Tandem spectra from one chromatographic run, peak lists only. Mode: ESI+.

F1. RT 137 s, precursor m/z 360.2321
70.069 10
104.055 14
181.102 6
183.150 3
201.111 4
229.160 100
230.162 12

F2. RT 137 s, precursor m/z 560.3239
70.070 2
120.085 3
141.106 8
169.102 26
170.106 3
217.138 9
245.120 100
246.122 11
247.113 3
298.153 4
316.169 4
392.186 8
393.192 3
413.221 3

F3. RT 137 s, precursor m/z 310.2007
70.071 17
84.084 15
120.088 16
130.090 20
147.114 28
181.096 14
217.138 23
219.141 12
226.166 26
227.161 12
244.172 100
245.169 29
263.101 17
300.180 21

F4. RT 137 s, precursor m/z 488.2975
120.084 34
136.072 11
147.078 32
211.150 14
217.137 50
227.107 10
244.134 77
245.130 39
261.127 9
263.136 9
279.136 9
341.185 100
342.192 14
376.208 10

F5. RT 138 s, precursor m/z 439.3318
70.068 10
86.101 17
116.074 11
183.153 90
189.065 9
201.130 9
211.147 100
213.128 12
229.158 46
230.165 15
260.780 9
265.090 9
326.212 55
327.225 12

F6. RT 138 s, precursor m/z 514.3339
70.071 12
116.073 9
155.085 30
187.074 16
197.131 10
211.120 8
229.159 100
230.165 18
233.173 9
245.124 9
254.152 15
284.132 27
300.808 8
415.218 27

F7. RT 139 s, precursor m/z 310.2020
70.069 14
84.084 27
104.056 9
120.085 28
130.089 22
147.116 29
209.133 8
217.139 37
227.143 6
244.173 100
245.170 8
246.137 12
300.175 12
301.175 7

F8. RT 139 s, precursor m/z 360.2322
70.071 16
104.059 7
181.102 3
183.148 5
194.102 2
201.113 4
221.108 2
229.159 100
230.163 13
244.141 2
263.157 3
312.201 2

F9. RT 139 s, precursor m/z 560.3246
70.072 4
120.086 5
141.108 16
148.066 3
169.102 31
170.103 3
217.136 12
245.119 100
246.121 7
316.170 7
317.175 3
392.188 6
413.228 2
489.247 2

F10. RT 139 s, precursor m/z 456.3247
115.090 21
132.106 24
169.138 24
197.132 49
198.124 27
199.130 17
226.126 79
242.156 50
243.138 64
244.140 18
260.161 29
340.193 38
357.217 100
358.221 20

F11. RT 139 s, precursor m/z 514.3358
70.070 3
159.080 10
183.153 4
187.077 8
229.159 100
230.163 13
284.125 2

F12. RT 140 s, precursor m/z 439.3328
70.069 20
86.097 12
116.073 12
183.154 100
184.156 14
211.147 70
212.154 18
213.124 28
216.132 13
229.158 71
230.153 14
326.218 83
327.211 11
328.215 13

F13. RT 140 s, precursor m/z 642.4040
115.091 12
198.124 24
226.122 100
227.125 19
312.159 8
355.162 37
356.164 11
357.182 19
375.193 14
455.215 24
472.244 80
473.242 20
474.237 13
525.266 13

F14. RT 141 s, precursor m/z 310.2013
70.070 41
84.085 23
104.059 11
120.085 44
130.089 14
147.117 39
181.103 9
209.129 12
217.137 64
226.160 29
227.147 12
244.171 100
245.139 12
300.176 16

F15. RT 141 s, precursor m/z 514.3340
70.071 8
116.080 4
132.112 5
159.080 14
174.091 5
181.096 5
187.072 13
229.157 100
230.164 7
250.114 5
254.122 5
298.172 4
304.190 5
358.190 6

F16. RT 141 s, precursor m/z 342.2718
70.065 10
84.049 10
87.097 8
110.082 14
145.075 9
187.102 8
190.092 11
214.140 8
218.198 11
229.158 100
230.164 12
259.104 9
306.116 8
337.097 9

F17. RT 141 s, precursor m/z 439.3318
70.068 10
116.074 15
126.058 7
183.155 51
197.166 7
208.175 7
211.144 31
212.152 13
215.102 7
229.159 100
245.124 10
296.238 10
326.210 71
327.216 10

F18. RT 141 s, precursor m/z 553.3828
183.155 21
195.083 11
211.150 16
212.110 40
229.159 100
230.164 20
239.144 10
267.139 22
309.157 20
310.154 11
325.189 26
343.190 9
440.256 20
441.247 9

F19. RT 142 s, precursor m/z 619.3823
104.061 32
120.083 20
147.114 16
201.108 17
217.148 11
226.157 31
229.108 13
244.169 100
245.140 22
358.156 14
376.167 56
377.173 11
441.176 10
488.291 16

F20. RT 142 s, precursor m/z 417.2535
70.067 12
116.073 8
120.085 21
127.090 63
155.086 100
156.086 8
202.111 9
216.122 12
217.135 9
218.095 7
245.171 7
247.028 7
270.147 6
274.169 8

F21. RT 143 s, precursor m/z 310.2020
70.070 52
84.085 17
104.057 16
120.086 22
129.105 19
130.090 18
147.119 54
148.112 12
209.133 8
217.137 77
218.138 7
226.154 17
244.170 100
300.178 32

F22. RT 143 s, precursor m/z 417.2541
70.071 17
116.075 9
120.088 13
127.091 90
128.099 9
155.085 100
156.088 8
202.114 6
217.143 17
218.138 6
229.162 8
263.142 6
284.140 7
302.157 8

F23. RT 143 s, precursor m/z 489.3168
70.071 11
116.075 27
136.081 37
183.155 49
211.148 100
212.150 11
233.133 98
261.130 86
262.131 10
263.144 22
279.142 33
280.142 9
374.204 9
376.187 19

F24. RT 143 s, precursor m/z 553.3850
183.151 10
184.110 7
195.083 10
211.150 15
212.108 27
229.159 100
230.159 9
267.146 8
280.170 4
308.170 8
309.153 17
325.191 22
326.180 10
440.255 20

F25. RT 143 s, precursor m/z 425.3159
70.071 26
86.101 9
116.077 17
169.137 100
170.139 6
183.153 83
197.132 59
198.142 9
211.150 93
212.150 23
215.140 23
310.217 6
311.144 6
312.198 9

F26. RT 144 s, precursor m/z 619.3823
130.094 8
147.119 12
181.097 8
217.134 10
226.158 8
229.106 23
244.169 100
246.162 8
328.174 8
358.160 13
376.173 10
377.175 14
391.242 12
446.697 9

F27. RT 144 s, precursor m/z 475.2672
125.072 8
171.080 35
172.084 9
183.161 13
185.168 10
208.102 10
211.120 8
219.088 17
227.177 9
229.159 100
230.164 14
247.087 11
281.121 8
330.135 10

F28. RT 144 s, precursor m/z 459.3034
70.069 15
118.094 9
167.119 11
169.137 19
171.124 13
172.034 9
197.132 13
201.127 10
229.156 17
263.143 100
264.149 18
348.188 13
360.197 88
361.203 10

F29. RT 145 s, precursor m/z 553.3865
167.088 8
183.153 14
184.114 9
195.079 9
211.150 15
212.108 34
229.160 100
230.162 9
239.142 7
309.151 17
325.192 22
326.181 13
343.203 10
440.253 19

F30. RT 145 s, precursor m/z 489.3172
70.070 7
98.066 7
116.075 16
136.081 32
183.155 50
211.149 100
233.134 89
234.137 14
261.127 50
262.129 15
263.144 24
279.140 31
374.212 15
376.189 20

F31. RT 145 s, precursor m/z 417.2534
70.068 8
84.049 6
116.073 6
120.085 11
127.091 48
128.094 12
155.085 100
156.089 6
157.101 7
177.096 9
217.145 11
229.161 9
263.139 10
303.124 6

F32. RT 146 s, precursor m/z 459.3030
70.069 6
98.064 10
126.063 5
169.133 12
195.116 6
197.135 23
198.133 4
211.157 5
245.127 5
263.143 100
264.144 9
348.190 4
360.197 76
361.196 16

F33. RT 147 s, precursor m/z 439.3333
70.070 15
86.098 6
98.063 4
126.061 5
183.153 37
184.155 3
211.148 31
229.159 100
230.162 10
326.212 62
327.216 9

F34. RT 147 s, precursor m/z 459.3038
70.070 14
98.062 3
126.062 5
169.137 33
195.115 2
197.133 25
198.136 4
199.110 4
211.184 3
263.144 100
264.148 13
348.189 9
360.195 74
361.198 17

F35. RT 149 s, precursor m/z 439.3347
70.070 12
86.101 13
98.065 6
126.059 4
183.154 48
184.156 6
195.117 3
211.149 36
212.151 2
213.134 3
229.160 100
230.163 12
326.215 57
327.217 11

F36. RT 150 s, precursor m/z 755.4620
86.101 6
184.111 10
212.107 73
213.109 8
229.160 100
230.164 21
309.149 10
316.158 10
325.194 6
343.207 13
413.208 7
440.253 74
441.258 15
527.253 7

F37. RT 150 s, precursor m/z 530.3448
70.071 16
102.059 11
127.088 17
143.124 11
155.087 44
156.086 17
168.905 12
217.146 22
229.157 100
230.165 19
284.141 17
302.148 13
383.229 21
384.235 18

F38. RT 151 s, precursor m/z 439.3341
70.070 16
86.100 16
98.064 12
116.078 7
126.059 5
183.154 64
184.156 6
195.118 4
211.148 63
212.153 7
229.160 100
230.162 9
326.211 66
327.214 11

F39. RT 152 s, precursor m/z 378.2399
86.100 64
125.078 18
157.063 40
167.083 66
168.085 19
175.076 38
183.152 24
184.114 65
195.081 18
203.070 19
212.106 95
229.158 100
239.145 36
309.147 35

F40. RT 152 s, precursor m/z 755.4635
184.113 11
212.107 44
213.110 5
229.159 100
230.160 13
309.147 13
316.154 9
326.173 5
343.202 8
413.206 6
423.231 5
440.253 78
441.255 13
527.253 6

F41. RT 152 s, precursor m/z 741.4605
155.084 52
183.154 50
217.136 36
230.116 90
240.174 44
252.141 29
302.160 22
337.226 69
365.218 75
440.259 23
484.288 57
512.290 100
513.297 30
594.330 35

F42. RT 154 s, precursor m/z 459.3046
70.071 21
98.063 11
126.062 3
167.120 4
169.138 21
197.132 8
215.083 4
261.147 4
263.144 100
264.151 10
360.198 51
361.195 6
362.193 6
364.222 6

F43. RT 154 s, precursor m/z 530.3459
120.085 10
127.095 9
155.085 28
183.153 8
217.138 16
229.160 100
230.161 15
245.129 8
268.169 9
284.140 7
286.181 11
302.163 11
337.224 12
383.244 8

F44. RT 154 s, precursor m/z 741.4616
141.102 28
155.085 54
183.152 17
230.118 100
252.139 20
268.172 18
337.225 70
338.232 19
365.228 32
415.223 25
484.290 48
512.290 51
513.290 27
595.333 17

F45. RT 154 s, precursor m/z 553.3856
70.070 10
211.147 6
212.111 7
229.158 74
230.162 5
239.177 6
294.167 6
305.201 5
326.214 100
328.209 7
343.209 6
366.158 6
394.192 5
439.202 6

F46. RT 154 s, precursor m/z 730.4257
70.070 5
147.119 11
167.085 7
217.139 25
218.137 6
226.158 19
243.083 5
244.169 100
257.096 4
340.137 16
341.135 5
391.238 11
459.207 8
488.282 21

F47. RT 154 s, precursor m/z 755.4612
126.057 10
211.137 20
212.108 100
229.159 83
230.149 17
241.073 16
307.142 10
307.734 10
309.158 14
423.222 21
439.295 12
440.251 27
441.251 10
461.267 10

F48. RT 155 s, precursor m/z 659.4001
120.083 8
141.102 10
169.099 9
199.110 16
217.135 16
227.104 35
245.126 8
288.174 8
316.180 11
344.186 100
345.185 12
374.176 14
487.096 8
491.255 15

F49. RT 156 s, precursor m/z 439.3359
70.070 8
86.101 14
98.065 3
116.075 11
126.061 2
183.154 92
184.157 7
211.149 100
212.153 11
229.161 25
230.160 3
255.176 2
324.231 7
326.214 11

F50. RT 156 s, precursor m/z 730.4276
129.107 3
147.120 8
217.138 23
218.140 4
226.160 18
244.171 100
245.165 7
340.136 27
341.146 4
391.237 5
459.209 6
487.202 3
488.290 19
489.287 3

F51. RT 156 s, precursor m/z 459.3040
70.069 10
98.063 12
99.089 4
166.092 5
169.135 31
197.132 24
263.144 100
264.144 14
318.222 7
360.195 62
361.198 15
362.201 5
364.224 16
372.320 4

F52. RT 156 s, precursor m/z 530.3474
70.070 7
120.086 8
127.096 12
155.085 34
217.138 15
229.159 100
230.161 14
245.134 11
284.145 10
285.156 6
286.179 19
302.150 8
383.235 22
393.206 8

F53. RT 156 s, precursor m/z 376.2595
70.070 9
120.083 24
138.067 9
167.995 10
175.065 7
183.148 16
185.106 9
195.133 9
199.134 9
217.140 15
229.160 100
243.116 8
261.129 9
332.175 8

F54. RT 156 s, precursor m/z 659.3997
120.084 8
141.103 16
169.101 30
199.113 17
217.142 9
227.107 46
245.124 9
246.137 9
247.132 7
316.173 10
326.197 7
344.184 100
345.192 30
491.253 13

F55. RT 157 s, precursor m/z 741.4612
155.082 70
183.156 42
188.145 31
217.133 50
230.119 100
240.165 20
337.228 47
338.237 30
365.225 37
484.288 67
497.264 21
512.289 91
513.292 27
594.322 41

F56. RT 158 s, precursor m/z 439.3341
70.070 14
86.100 10
98.064 3
116.076 12
126.057 3
183.153 100
184.157 8
211.150 97
212.152 14
229.158 32
324.229 6
326.210 17

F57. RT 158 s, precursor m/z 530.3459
120.085 13
127.092 15
155.084 52
156.089 5
217.140 15
229.160 100
230.160 10
245.128 9
284.144 7
286.181 20
302.157 8
337.234 4
383.231 24
384.239 9

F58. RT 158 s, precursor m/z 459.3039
126.058 11
141.117 5
166.092 9
169.135 13
197.128 23
251.149 6
263.144 100
264.141 13
265.142 6
318.219 7
326.312 7
360.197 98
361.199 25
364.222 10

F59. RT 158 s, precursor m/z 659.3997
70.071 7
141.106 9
169.102 30
199.111 15
217.143 7
227.106 34
229.124 11
245.131 6
247.134 6
316.172 10
326.176 8
344.186 100
345.188 16
491.251 11

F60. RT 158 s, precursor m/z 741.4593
155.086 34
213.096 25
217.140 22
230.118 100
231.124 20
240.176 23
245.132 28
252.134 31
302.157 23
337.227 49
365.220 41
484.295 59
512.288 48
594.328 28

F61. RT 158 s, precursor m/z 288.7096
70.071 10
87.103 7
93.049 8
110.077 100
111.074 5
116.073 9
120.083 6
122.082 6
178.137 37
200.080 7
223.159 56
224.170 12
233.134 6
251.153 22

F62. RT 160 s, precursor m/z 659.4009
120.085 7
141.106 16
169.100 19
199.111 16
217.135 7
227.107 31
229.123 14
245.130 7
247.131 6
298.162 5
316.171 11
344.187 100
345.189 13
491.253 10

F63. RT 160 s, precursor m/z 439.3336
70.070 14
86.099 9
98.065 8
116.076 7
183.152 69
184.154 8
211.148 100
212.149 13
215.149 3
229.158 32
255.173 3
276.124 3
324.230 6
326.209 17

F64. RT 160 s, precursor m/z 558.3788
70.068 2
120.085 3
126.059 6
166.092 2
167.122 4
171.151 3
195.115 6
199.146 5
263.143 88
264.145 15
352.148 2
360.198 100
361.197 18
490.240 3

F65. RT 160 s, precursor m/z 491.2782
104.057 27
116.074 26
120.085 31
181.102 30
183.152 22
201.107 70
202.114 20
217.137 100
229.106 72
245.132 81
246.136 22
263.141 61
358.160 23
376.177 71

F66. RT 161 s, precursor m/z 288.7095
70.071 10
83.059 6
110.076 100
111.077 13
116.077 15
138.075 9
155.098 6
178.136 61
179.142 8
206.127 12
223.157 48
224.164 9
234.128 10
251.153 37

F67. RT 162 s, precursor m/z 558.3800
70.067 4
126.064 3
171.154 7
195.121 5
197.134 3
199.153 8
213.130 4
217.136 3
229.156 3
230.168 3
263.146 100
264.148 13
360.198 99
361.195 18

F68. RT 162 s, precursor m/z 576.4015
110.076 17
178.136 14
183.157 70
206.139 19
211.150 83
223.159 100
224.167 21
229.163 43
251.158 63
252.161 14
326.216 31
327.217 24
336.825 14
461.300 28

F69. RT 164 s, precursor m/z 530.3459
70.070 4
120.086 9
127.091 13
155.087 28
156.093 4
217.140 8
229.160 100
230.163 7
245.137 6
284.144 4
286.182 15
302.151 5
383.235 18
384.233 6

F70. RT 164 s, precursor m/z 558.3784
98.071 4
167.115 3
171.155 4
195.113 5
199.144 6
201.155 2
212.103 2
247.152 2
258.152 2
263.143 100
264.145 6
360.195 65
361.196 14
401.249 3

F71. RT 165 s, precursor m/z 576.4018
110.076 47
116.079 29
178.141 33
179.146 13
183.156 44
211.148 100
212.161 10
223.162 48
224.166 17
229.156 21
251.157 90
326.209 56
327.209 22
360.184 11

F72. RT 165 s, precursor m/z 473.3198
145.106 5
169.146 4
183.092 4
183.152 4
194.129 4
217.141 20
229.159 100
230.164 11
245.129 14
247.058 6
254.163 4
263.132 5
360.232 5
376.227 5

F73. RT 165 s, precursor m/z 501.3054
136.078 12
155.088 23
160.117 17
184.158 11
213.092 25
217.135 14
230.119 100
231.123 35
250.154 12
252.143 11
261.131 15
337.226 54
366.209 14
399.210 31

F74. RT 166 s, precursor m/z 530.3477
70.070 4
120.087 4
127.091 28
155.086 27
183.156 3
217.140 7
229.161 100
230.164 7
245.134 4
284.144 9
286.176 6
302.154 6
383.238 8
393.214 4

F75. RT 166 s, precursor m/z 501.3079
70.070 19
136.079 10
155.087 24
183.153 18
184.081 16
213.091 26
217.138 12
229.102 22
230.119 100
231.121 16
233.132 15
240.176 14
301.200 11
337.229 26

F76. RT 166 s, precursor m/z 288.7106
70.073 8
86.101 5
93.052 5
95.063 8
110.076 100
111.081 5
116.078 14
178.139 61
179.142 9
206.131 9
209.078 7
223.161 41
224.162 18
251.156 33

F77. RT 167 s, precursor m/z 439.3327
70.071 11
86.102 21
99.070 10
120.090 9
181.099 9
183.155 25
184.154 11
195.116 21
211.147 21
229.162 90
230.155 17
322.661 10
326.214 100
327.226 11

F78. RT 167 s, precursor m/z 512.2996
70.071 17
120.085 24
136.080 80
155.047 25
216.938 18
217.136 100
230.122 54
233.135 25
245.131 33
252.097 24
261.132 45
303.168 21
345.706 17
359.209 22

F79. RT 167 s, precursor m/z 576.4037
110.078 26
178.138 16
183.153 39
206.139 10
211.147 58
218.142 9
223.160 37
224.164 10
229.156 15
251.157 100
252.154 17
326.215 11
439.302 10
574.251 10

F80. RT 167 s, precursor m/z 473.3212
167.153 9
174.131 12
184.163 13
201.127 10
217.142 25
218.139 19
229.158 100
230.162 16
257.128 10
263.145 19
270.115 11
312.697 13
360.207 11
454.183 11

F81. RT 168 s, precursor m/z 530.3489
70.069 3
120.086 3
127.092 19
155.086 24
183.155 2
217.135 3
229.160 100
230.162 8
274.158 3
284.144 6
302.153 3
376.225 2

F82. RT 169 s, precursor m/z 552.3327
155.086 12
183.153 11
211.148 15
229.160 47
296.140 8
326.215 11
335.086 11
342.146 37
393.217 9
438.216 12
439.197 100
439.718 9
440.204 36
511.724 9

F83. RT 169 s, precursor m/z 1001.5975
136.081 17
183.149 22
230.119 100
233.125 20
252.138 16
261.128 40
302.155 17
337.223 96
365.223 72
366.219 20
408.193 17
476.255 19
594.329 86
595.334 31

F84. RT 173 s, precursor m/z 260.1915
111.060 13
146.064 28
147.076 18
148.076 14
159.076 33
172.078 28
175.068 100
177.075 13
186.094 12
188.077 56
189.080 27
199.107 15
214.127 10
258.159 10

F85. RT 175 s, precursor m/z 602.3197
120.088 17
167.086 17
211.148 12
215.093 17
217.136 100
243.077 17
245.131 61
246.143 14
257.104 13
263.142 25
264.129 15
340.135 30
341.147 26
360.190 21

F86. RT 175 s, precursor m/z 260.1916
120.083 33
146.069 28
147.070 19
158.065 36
159.073 87
172.078 37
173.085 20
175.072 100
186.091 36
187.098 28
189.074 21
198.092 21
201.109 22
203.094 20

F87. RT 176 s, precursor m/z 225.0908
105.052 10
152.051 36
153.043 11
159.078 10
170.061 10
172.059 9
179.065 100
180.063 24
196.106 7
197.087 11
198.066 10
207.061 68
208.046 9
209.133 7

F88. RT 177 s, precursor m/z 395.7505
70.071 51
91.055 16
120.088 22
127.093 16
136.082 52
155.088 18
217.135 100
229.157 29
233.131 36
245.132 62
253.147 16
261.128 56
273.130 14
383.251 14

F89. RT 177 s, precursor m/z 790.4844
70.071 9
120.082 8
136.077 10
155.085 21
217.139 9
229.158 74
233.132 14
245.131 9
261.125 14
286.180 26
383.232 100
384.235 29
408.211 9
530.299 16

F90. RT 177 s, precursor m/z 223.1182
153.043 6
154.077 5
171.061 7
178.899 5
179.063 100
180.072 13
180.205 9
181.079 10
196.097 6
197.073 5
207.060 36
208.065 14

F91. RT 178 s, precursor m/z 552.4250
83.053 4
86.095 5
147.085 8
155.084 5
183.155 22
211.149 32
212.151 15
229.160 100
230.162 16
260.090 4
323.692 4
342.250 8
343.207 7
365.221 5

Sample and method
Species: Pseudomonas aeruginosa
Instrument: microTOF LC
This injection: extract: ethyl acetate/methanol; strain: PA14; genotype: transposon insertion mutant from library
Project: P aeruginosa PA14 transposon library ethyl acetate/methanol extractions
